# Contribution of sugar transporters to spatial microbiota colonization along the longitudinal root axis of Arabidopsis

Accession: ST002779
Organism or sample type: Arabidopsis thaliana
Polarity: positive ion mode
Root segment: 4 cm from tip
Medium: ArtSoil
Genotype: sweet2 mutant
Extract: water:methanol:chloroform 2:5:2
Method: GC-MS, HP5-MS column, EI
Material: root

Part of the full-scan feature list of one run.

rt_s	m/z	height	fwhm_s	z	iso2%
576	116.0	5.9e3	2	-	-
576	189.0	5.8e3	1	-	-
576	114.0	3.7e3	2	-	-
576	190.0	3.0e3	1	-	-
576	115.0	2.3e3	2	-	-
576	99.0	1.5e3	4	-	-
576	89.0	1.4e3	2	-	-
576	163.0	1.4e3	2	-	-
576	172.0	1.4e3	1	-	-
576	136.9	1.1e3	2	-	-
576	133.0	7.1e3	2	-	-
576	216.0	4.9e3	1	-	-
576	132.0	3.8e3	2	-	-
576	103.0	3.6e3	2	-	-
576	221.0	2.4e3	1	1	18
576	191.0	2.0e3	2	-	-
576	102.0	1.7e3	1	-	-
576	217.1	1.7e3	2	-	-
576	144.0	1.3e3	2	-	-
576	158.0	1.3e3	2	-	-
576	169.1	1.1e3	2	-	-
577	85.1	4.0e3	4	-	-
577	203.0	1.9e3	1	-	-
577	173.0	1.3e3	1	-	-
579	221.1	3.1e3	2	-	-
579	281.0	1.9e3	2	-	-
579	230.1	1.7e3	1	1	24
579	215.1	2.0e3	2	-	-
579	266.9	1.3e3	1	-	-
579	355.0	1.1e3	2	-	-
579	255.0	2.2e3	2	1	-
579	144.0	1.1e3	2	-	-
581	129.0	2.6e3	2	-	-
582	198.0	1.3e3	2	-	-
583	178.9	1.6e3	2	-	-
583	243.0	1.2e3	1	-	-
583	151.0	1.3e3	2	-	-
583	141.1	5.4e3	2	1	-
583	194.0	1.4e3	2	-	-
585	157.0	1.4e3	2	-	-
585	111.0	1.4e3	2	-	-
585	101.0	1.6e3	2	-	-
585	247.0	1.4e3	2	-	-
586	116.0	1.1e3	3	-	-
588	121.0	1.2e3	2	-	-
588	95.0	2.2e3	1	-	-
588	136.0	1.5e3	2	-	-
588	93.0	1.6e3	2	-	-
588	240.0	3.3e3	1	1	8
589	266.9	1.2e3	2	-	-
589	221.0	3.2e3	2	-	-
589	281.0	2.5e3	2	1	23
589	118.0	1.1e3	2	-	-
589	116.0	1.1e3	2	-	-
589	355.0	1.1e3	2	1	-
589	117.0	6.2e3	2	-	-
589	234.0	1.5e3	2	-	-
589	306.1	2.3e3	2	1	21
589	233.0	1.4e3	1	-	-
590	111.0	4.2e3	1	-	-
590	303.1	1.5e3	2	1	-
590	275.1	1.0e3	2	-	-
590	219.0	2.0e3	1	-	-
590	185.0	1.1e3	2	-	-
590	143.0	1.9e3	3	-	-
594	115.0	1.7e3	3	-	-
594	294.1	1.8e3	1	-	-
594	129.0	6.9e3	2	-	-
594	293.1	5.0e3	2	-	-
594	133.0	4.9e3	2	-	-
594	130.0	4.8e3	2	-	-
594	203.0	4.8e3	2	-	-
594	132.0	3.2e3	2	-	-
594	102.0	2.0e3	2	-	-
594	191.1	1.9e3	2	-	-
594	204.0	1.9e3	2	-	-
594	321.1	1.3e3	1	-	-
594	160.0	1.1e3	1	-	-
594	100.1	7.0e3	2	-	-
594	202.1	4.5e3	2	-	-
594	320.1	3.3e3	1	-	-
594	114.1	2.8e3	2	-	-
594	68.0	2.3e3	2	-	-
594	230.0	1.6e3	2	-	-
594	186.0	1.1e3	2	-	-
594	174.0	1.1e3	2	-	-
594	155.1	7.3e3	2	1	-
594	169.2	3.9e3	2	-	-
594	82.0	3.2e3	2	-	-
594	96.0	3.2e3	2	-	-
595	97.1	8.8e3	2	-	-
595	140.1	6.0e3	2	-	-
595	154.1	4.4e3	2	-	-
595	111.1	3.6e3	2	-	-
595	67.0	2.5e3	2	-	-
595	168.1	1.8e3	2	-	-
595	125.1	1.5e3	2	-	-
595	172.0	1.3e3	2	-	-
595	157.0	2.9e3	1	-	-
595	173.1	1.8e3	2	-	-
